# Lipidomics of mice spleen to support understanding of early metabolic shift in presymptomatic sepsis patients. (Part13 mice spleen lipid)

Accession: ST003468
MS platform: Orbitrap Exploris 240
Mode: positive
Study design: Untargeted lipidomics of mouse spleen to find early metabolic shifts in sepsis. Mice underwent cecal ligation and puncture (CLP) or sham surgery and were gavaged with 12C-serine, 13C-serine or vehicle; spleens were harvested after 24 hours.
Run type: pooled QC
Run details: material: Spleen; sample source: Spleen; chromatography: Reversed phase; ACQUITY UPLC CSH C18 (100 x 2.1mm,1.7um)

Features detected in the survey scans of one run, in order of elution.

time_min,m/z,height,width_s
2.09,540.123,1.4e6,4
2.09,270.316,1.3e6,3
2.09,300.144,4.1e5,5
2.10,614.143,2.7e6,7
2.10,523.097,1.8e6,3
2.10,597.116,1.6e6,6
2.10,598.117,1.2e6,4
2.10,616.142,1.0e6,5
2.10,568.156,5.5e5,3
2.10,667.981,4.4e5,2
2.10,545.079,4.2e5,2
2.11,452.395,8.4e5,4
2.11,480.157,6.8e5,7
2.12,645.466,4.4e5,3
2.14,715.609,8.6e5,2
2.14,690.141,6.1e5,4
2.14,728.624,4.4e5,2
2.14,893.442,3.5e5,2
2.15,623.453,3.6e5,3
2.15,632.152,3.5e5,5
2.17,499.189,6.3e5,5
2.17,704.585,5.8e5,5
2.17,669.156,3.7e5,5
2.17,678.471,3.4e5,5
2.17,509.345,3.3e5,3
2.18,415.237,4.4e6,5
2.18,515.396,3.1e6,3
2.18,713.512,2.3e6,5
2.18,313.274,2.1e6,4
2.18,714.473,1.5e6,5
2.18,331.284,1.3e6,5
2.18,685.521,1.3e6,5
2.18,683.544,9.6e5,3
2.18,762.504,7.7e5,3
2.18,797.476,6.9e5,5
2.18,1037.772,6.6e5,3
2.18,706.507,6.5e5,5
2.18,712.514,6.1e5,4
2.18,399.259,5.2e5,5
2.18,729.536,5.1e5,4
2.18,769.472,4.9e5,4
2.18,371.240,4.8e5,6
2.18,798.426,4.5e5,5
2.18,369.241,4.4e5,3
2.18,408.368,4.2e5,5
2.18,729.487,4.0e5,5
2.18,712.590,3.6e5,5
2.18,651.537,3.2e5,5
2.19,707.503,3.1e6,7
2.19,685.578,3.1e6,5
2.19,690.533,2.7e6,7
2.19,735.486,1.2e6,4
2.19,373.081,4.5e5,7
2.20,447.099,2.5e6,5
2.20,429.089,9.3e5,5
2.20,241.074,3.9e5,3
2.21,693.536,1.1e6,6
2.21,483.226,6.5e5,7
2.21,630.173,3.9e5,5
2.21,401.247,3.4e5,6
2.22,597.116,1.6e6,4
2.22,615.144,1.5e6,4
2.22,714.605,1.5e6,3
2.22,533.280,9.6e5,4
2.22,741.640,3.4e5,8
2.23,228.196,3.5e6,4
2.23,408.308,2.6e6,3
2.23,742.636,1.4e6,5
2.23,226.180,5.7e5,3
2.23,221.175,4.9e5,3
2.23,238.099,3.7e5,48
2.23,728.624,3.5e5,4
2.23,266.173,3.4e5,3
2.24,448.185,3.1e6,3
2.24,431.384,2.9e6,3
2.24,505.087,1.3e6,10
2.24,445.400,1.3e6,4
2.24,375.096,8.4e5,5
2.24,424.282,8.0e5,3
2.24,250.178,7.7e5,4
2.24,431.159,6.2e5,4
2.24,211.169,5.6e5,4
2.24,227.212,4.8e5,3
2.24,209.154,4.7e5,4
2.24,579.427,4.4e5,4
2.24,778.674,3.6e5,3
2.24,244.191,3.3e5,4
2.25,459.416,2.6e6,4
2.25,476.216,1.9e6,4
2.25,347.315,3.3e5,4
2.26,557.414,3.7e5,5
2.26,490.232,3.4e5,5
2.27,690.141,2.9e6,5
2.27,718.172,8.6e5,4
2.29,523.097,4.6e6,5
2.29,568.155,1.6e6,5
2.29,561.053,6.7e5,5
2.29,582.171,5.4e5,5
2.29,545.079,5.2e5,5
2.31,535.401,3.8e5,4
